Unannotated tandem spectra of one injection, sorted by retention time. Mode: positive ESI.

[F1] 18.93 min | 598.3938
598.3951:100
596.3367:13
595.3811:14
578.3516:10
362.9329:10
352.3192:11
267.1798:10
246.1678:10
229.1659:10
228.2118:11
226.9500:15
217.0995:10
200.9426:10
153.1334:9

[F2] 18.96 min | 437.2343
437.2370:100
435.3170:10
425.1183:9
421.3636:13
409.3130:9
406.0940:8
382.0784:8
368.2816:19
367.1290:11
358.3613:12
357.3553:13
255.2309:11
205.1601:8
197.0990:9

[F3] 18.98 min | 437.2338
437.2363:100
435.3552:15
393.3768:10
393.2860:9
389.2468:9
382.3314:12
371.1615:16
367.2867:16
367.1482:8
357.3547:23
221.0916:9
195.0840:8
174.1505:9
172.1156:8

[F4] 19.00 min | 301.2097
301.2102:100
299.2411:7
299.1861:7
283.1754:11
258.1196:7
254.2523:7
237.0022:8
188.9996:6
184.8909:6
177.1070:10
163.0826:6
147.9808:6
139.9293:9
69.0633:6

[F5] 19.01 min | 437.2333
437.2351:100
428.8481:8
421.4490:9
380.1781:9
372.1990:9
371.1650:27
370.2050:15
302.2244:8
301.2106:10
278.2326:7
276.1417:7
250.9940:9
217.1025:7
209.1301:9

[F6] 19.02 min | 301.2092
301.2111:100
299.1760:2
288.2576:2
283.1752:3
283.0470:2
277.8973:2
238.9518:2
227.8782:2
222.8378:2
204.8293:2
184.0093:2
177.9052:2
177.1151:2
161.1591:2

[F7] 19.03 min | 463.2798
463.2809:100
461.3622:9
461.2665:10
460.3343:4
443.2459:7
419.2903:6
393.2183:6
370.3236:4
356.2249:6
355.2243:13
337.2762:4
270.2237:5
261.1083:4
131.0460:5

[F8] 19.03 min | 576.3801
576.3826:100
574.4644:15
574.4487:16
573.4747:13
573.3867:14
532.0973:11
516.4077:16
365.1901:11
343.0946:11
302.2126:41
301.2083:26
258.2155:12
155.1572:11
134.0869:11

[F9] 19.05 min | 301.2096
301.2098:100
299.1244:5
294.8951:6
272.1184:4
258.8334:5
254.1288:5
245.2259:4
232.9812:5
192.7725:5
184.8880:5
182.8665:5
172.1678:5
123.1180:5
59.8879:5

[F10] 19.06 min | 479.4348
479.4374:100
477.3323:13
476.7916:14
462.4337:13
461.4297:41
442.3047:10
441.2991:20
421.3575:19
321.3193:14
250.1733:8
222.1784:10
221.1710:8
217.1043:22
209.1504:9

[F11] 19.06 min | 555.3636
555.3619:37
553.3867:14
495.3370:14
455.3182:23
437.3123:7
302.2153:25
301.2122:100
253.3045:6
245.8091:7
217.1035:11
173.1034:7
173.0789:25
155.1301:7
128.9290:6

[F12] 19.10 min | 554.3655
554.3723:100
552.3846:10
543.8928:14
489.3681:11
451.3603:16
403.2595:10
381.2814:10
301.2118:13
275.2365:10
244.9269:11
217.0793:11
202.9284:10
152.9539:10
133.1070:11

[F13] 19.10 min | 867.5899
867.5985:100
865.7477:19
865.6024:16
795.1782:14
527.3752:10
515.4998:10
481.4052:11
457.2782:11
357.1455:10
337.8472:12
311.0374:10
266.1824:12
217.1053:13
204.9663:12

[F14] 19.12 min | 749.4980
749.5010:100
747.5740:10
746.6962:14
745.6959:9
709.3691:11
669.1565:8
634.7703:8
490.4421:8
469.2591:10
455.3133:8
415.2408:9
306.9540:8
261.1308:12
217.0982:8

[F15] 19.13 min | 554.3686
554.3714:100
552.5483:9
552.3940:8
535.2559:10
512.3766:9
471.2747:9
465.4254:11
427.3037:9
397.3336:9
302.2127:9
288.3082:11
270.2695:10
224.0308:9
214.0108:11

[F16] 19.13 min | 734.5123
734.5192:100
713.6660:8
669.3831:8
668.4565:8
601.1933:10
474.3864:8
465.2838:8
400.2270:8
385.1731:8
362.9276:14
217.1036:9
209.1329:8
186.9693:10
135.1190:8

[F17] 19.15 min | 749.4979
749.5007:100
747.9196:7
747.6852:7
745.8472:8
732.0995:7
727.6707:7
713.3674:7
622.9508:7
573.1549:7
474.3771:9
362.9275:9
226.9539:7
217.1051:14
186.1263:7

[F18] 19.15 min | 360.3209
360.3225:100
357.1671:8
357.1407:7
332.2142:10
329.9978:12
301.1269:8
287.1870:7
228.2325:7
226.9504:38
158.9618:18
148.8534:9
139.9997:9
78.9277:8
68.8929:8

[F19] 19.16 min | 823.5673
823.5723:100
820.5181:9
658.8268:9
643.3126:8
579.3804:11
557.3366:9
430.9214:8
415.6785:8
408.2979:10
362.9183:10
321.1743:8
320.9603:9
226.9518:19
217.0979:16

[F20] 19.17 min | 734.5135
734.5176:100
732.6924:11
731.5156:9
717.4800:13
716.5129:15
696.9733:10
489.4197:10
475.4009:9
463.1993:14
320.9105:10
237.1674:10
226.9536:31
217.1041:15
183.1839:9

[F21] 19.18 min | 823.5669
823.5713:100
491.1164:7
453.2259:7
441.3102:7
437.2095:9
430.9049:11
411.1020:7
403.3185:10
400.2944:7
362.9208:11
305.1398:8
226.9483:17
203.0669:7
158.9675:14

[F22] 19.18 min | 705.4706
705.4744:100
701.9476:9
679.4200:10
566.8787:14
503.3654:8
430.9096:15
423.2687:9
369.2073:8
294.9355:13
226.9536:52
226.9116:14
217.1008:10
204.1716:9
158.9632:16

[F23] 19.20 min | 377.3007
377.3018:100
375.3252:18
357.1905:7
339.1888:9
337.1486:8
319.3122:6
316.1689:7
282.1038:7
261.2147:8
243.9279:7
199.0233:7
179.0939:6
174.8866:7
173.0839:8

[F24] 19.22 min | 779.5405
779.5449:100
777.3478:6
752.4081:6
694.0009:6
663.4448:6
644.5872:6
631.4761:6
610.3547:6
598.9321:6
327.2256:7
305.1648:6
226.9502:8
158.9673:6
104.1055:6

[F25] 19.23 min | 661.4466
661.4493:100
659.4866:13
658.4420:13
657.9095:13
644.5720:13
594.7166:9
439.1931:11
352.9079:9
347.1030:9
313.2562:9
302.1371:9
217.1050:14
173.0762:10
136.0602:16

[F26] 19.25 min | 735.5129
735.5201:100
732.6364:8
732.3377:6
542.8019:7
494.8024:7
481.3697:6
390.2994:6
328.2227:6
327.2168:8
246.0836:6
235.0331:7
226.9507:12
217.0960:9
129.9862:7

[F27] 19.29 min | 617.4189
617.4229:100
615.5679:10
615.5030:11
615.4387:8
615.3828:14
614.8810:9
614.5834:9
613.9258:9
596.9895:8
494.3022:7
293.1909:9
217.0995:13
172.9730:11
129.9898:8

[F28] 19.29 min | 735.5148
735.5170:100
671.4653:11
614.4073:12
399.0455:11
367.2736:11
334.9374:10
302.1160:12
259.0157:10
251.1265:11
248.1611:10
227.9473:13
217.1012:11
184.0768:12
119.0814:11

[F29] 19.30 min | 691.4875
691.4899:100
689.6260:13
689.4998:27
687.5952:8
554.0814:9
553.9315:10
266.9522:9
250.8805:8
227.1937:8
226.9643:8
226.2108:9
217.1012:15
200.9568:9
137.0042:9

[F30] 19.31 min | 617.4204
617.4227:100
615.5589:9
615.4838:15
613.8856:7
613.5497:6
587.9743:7
553.3653:7
546.3488:7
545.3928:6
540.8936:6
409.3089:8
217.1040:8
173.0824:9
129.0940:8

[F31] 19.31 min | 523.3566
523.3583:100
521.4439:12
485.2642:9
462.3182:9
441.1101:10
395.2737:9
369.7573:9
333.1843:10
320.1877:9
285.8838:10
224.2843:9
191.0657:9
177.1681:9
161.1340:10

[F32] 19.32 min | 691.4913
691.4965:100
689.5078:16
689.1579:11
629.1572:8
621.2694:8
551.8961:6
486.8966:7
415.3874:7
261.1472:8
226.9524:9
218.1126:8
158.9661:7
131.0028:8
124.0738:7

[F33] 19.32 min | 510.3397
510.3443:100
508.5375:29
508.3730:14
489.3992:10
477.4045:13
468.3245:10
456.3294:10
446.2806:15
445.2682:38
439.3478:10
439.2477:10
371.2016:11
255.0592:10
199.1272:13

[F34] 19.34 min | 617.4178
617.4201:100
615.5698:8
615.4629:10
615.3397:7
614.4778:7
614.4365:7
606.2938:7
511.7865:6
465.2879:7
441.3227:6
415.1840:7
217.0987:20
197.9799:8
173.0787:16

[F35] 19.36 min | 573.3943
573.3961:100
571.4937:8
571.3429:6
570.8240:6
569.8356:6
508.3834:6
502.3834:6
441.2859:10
421.2360:13
371.1607:7
357.1634:6
261.1659:6
221.1443:6
167.0715:6

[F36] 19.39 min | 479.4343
479.4396:100
477.3843:12
463.4248:7
462.4325:18
461.4323:23
442.2905:10
441.2940:22
408.7888:7
322.3223:12
321.3268:30
237.9711:7
225.1360:8
125.1044:7
124.9864:7

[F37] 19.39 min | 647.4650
647.4745:100
645.5181:9
645.4231:9
613.3730:9
578.3718:14
399.2994:8
256.9662:9
242.9400:9
226.9535:19
223.1288:9
217.1050:17
174.9389:9
173.0748:11
158.9627:45

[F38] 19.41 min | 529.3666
529.3685:100
527.3574:12
509.3654:10
508.4734:9
465.3380:14
464.3653:8
438.1924:9
393.2339:9
364.7526:8
363.1124:10
327.2288:9
250.2502:9
219.0569:8
150.1626:9

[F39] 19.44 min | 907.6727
907.6703:35
904.6986:11
904.6294:6
634.8676:9
566.8879:8
467.3346:7
466.3358:36
465.3350:100
430.9115:7
390.0752:6
265.9717:6
226.9499:16
203.0926:6
139.8422:6

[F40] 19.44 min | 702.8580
699.6348:13
699.4194:12
646.4623:13
634.8918:11
631.1951:10
566.8859:31
498.9081:12
430.9135:24
362.9338:14
294.3072:11
226.9506:100
218.1036:10
173.0735:18
158.9632:35

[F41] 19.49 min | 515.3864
515.3912:100
513.4121:8
512.4045:8
477.3352:8
471.8028:8
451.3942:9
330.7078:8
315.2210:13
243.9488:9
226.9523:18
173.0779:9
144.0322:8
136.1089:8
107.9707:8

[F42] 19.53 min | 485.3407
485.3443:100
483.8094:9
483.3741:17
483.3223:15
483.2776:10
447.2789:14
442.3039:27
441.2981:31
395.8911:9
385.2303:9
383.3046:9
216.9257:10
198.1986:10
107.9664:11

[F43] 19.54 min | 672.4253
672.4324:100
670.5656:9
628.5580:10
470.3810:10
401.9335:17
352.8776:9
312.2950:10
265.9572:24
261.1310:10
226.9506:22
214.9671:11
197.9678:11
174.0807:9
173.0745:9

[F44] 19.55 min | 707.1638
707.1696:100
705.4756:10
705.3997:4
673.4318:7
672.9318:7
672.4309:11
566.8905:5
431.9162:4
427.1080:5
365.2550:5
364.2493:9
363.2475:10
226.9516:7
197.9745:5

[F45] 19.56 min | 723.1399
723.1456:34
721.4818:11
721.1523:7
719.4878:7
687.4500:10
686.4367:32
685.4364:100
663.4415:9
564.1812:6
400.7054:7
339.9721:7
311.2935:7
226.9530:9
158.9639:9

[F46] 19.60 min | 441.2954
441.3002:100
439.2509:5
438.7597:3
438.0596:5
437.8513:4
436.2724:4
386.0685:3
371.9227:3
371.1623:5
356.0553:3
344.6634:4
315.1564:4
179.1392:4
173.0752:3

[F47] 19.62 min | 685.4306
685.4346:100
683.4151:5
682.5475:3
670.5684:3
651.9343:3
650.4221:10
615.4976:4
579.8222:3
511.3593:3
496.2823:3
338.1578:3
261.2274:3
226.9530:6
216.1856:3

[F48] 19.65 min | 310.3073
310.3100:100
294.1707:8
293.2822:19
275.2720:13
247.2339:8
226.2048:8
184.1740:8
172.9782:9
149.1315:11
125.0956:11
121.1043:8
109.0999:15
97.0640:8
82.8912:8

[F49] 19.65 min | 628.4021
628.4074:100
626.4062:5
625.8413:8
597.3932:5
524.8455:5
504.7467:6
456.3418:6
421.3019:5
362.9344:5
341.3605:7
315.1856:6
226.9576:6
158.9610:6
107.9664:7

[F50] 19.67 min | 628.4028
628.4058:100
626.8622:10
625.4990:16
625.4590:15
568.5810:11
520.4726:9
499.3460:9
388.7908:10
366.1986:11
351.2715:11
313.1359:12
210.1242:13
173.0750:22
97.1033:12

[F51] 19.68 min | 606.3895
606.3933:100
604.4192:10
603.9537:7
603.5132:8
603.4114:23
603.3993:21
577.1030:8
567.4473:9
469.9290:8
430.9055:9
265.9603:10
226.9445:13
198.9978:8
135.0057:7

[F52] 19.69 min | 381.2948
381.2975:100
360.7847:4
358.0981:3
348.7442:3
344.9301:4
343.7999:3
337.2807:3
315.0933:4
286.8913:3
278.0174:3
269.8744:4
252.9818:3
243.9421:3
226.9548:3

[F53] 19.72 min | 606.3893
606.3950:100
604.4103:13
603.9288:6
603.4891:7
603.4073:19
602.3912:7
592.4091:6
469.9278:8
431.3587:6
430.9249:6
430.1278:6
401.9422:8
350.2400:6
219.1018:6

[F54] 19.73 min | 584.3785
584.3813:100
581.3932:7
567.0460:6
554.3535:5
447.9028:9
430.9055:6
379.9216:7
333.1921:5
227.9539:5
226.9516:16
226.7415:6
175.1107:5
173.0755:5
158.9624:8

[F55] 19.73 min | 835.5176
833.6174:5
777.7034:7
770.8607:9
702.8654:10
567.8815:7
566.8830:6
498.8998:7
430.9107:10
362.9226:8
312.2745:5
226.9514:35
174.0841:9
173.0785:100
118.8364:5

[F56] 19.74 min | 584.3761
584.3809:100
576.4731:7
535.3491:7
447.9293:9
431.3005:7
430.8831:7
378.8889:6
315.2285:9
271.2066:7
226.9504:36
226.1124:7
158.9644:13
144.0776:6
105.0764:7

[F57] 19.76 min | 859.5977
857.4277:6
744.5945:7
445.3677:9
442.3013:41
441.2962:100
430.9151:15
401.9657:6
371.1634:7
362.9607:7
362.9254:7
315.2346:14
226.9516:20
201.0926:7
158.9629:13

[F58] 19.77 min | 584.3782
584.3823:100
582.4530:8
582.3923:9
580.4252:6
561.0667:8
519.1946:6
451.2090:7
435.2782:6
315.2226:8
242.9347:9
226.9528:23
226.9155:6
122.0890:5
106.9496:7

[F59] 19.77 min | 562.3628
562.3693:100
560.5251:19
560.3895:16
559.5116:22
559.4109:12
523.3297:12
499.2987:10
485.3924:10
430.9119:29
362.9269:23
294.9358:12
226.9509:36
182.9638:10
158.9612:16

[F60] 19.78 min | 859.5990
733.6491:7
686.4286:7
685.4188:7
451.2072:9
447.9149:10
443.3082:10
442.3026:34
441.2938:100
315.2314:17
304.9672:8
226.9497:29
201.0533:8
200.9545:13
124.9202:10

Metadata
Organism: Peltigera hymenina (lichen)
Acquired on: maXis
Study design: Surface scrapes from 110 spots of a single Peltigera lichen piece were extracted and analysed by LC-MS/MS to map small molecules and assign them to the microbial producers. The runs are spatial samples of one specimen, with no treatment groups.
This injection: method: UHPLC C18, Maxis Q-TOF, positive ESI; extract: 50:50 acetonitrile/water; material: lichen surface scrape
Data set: Peltigera sp Lichen Average Surface Scrape
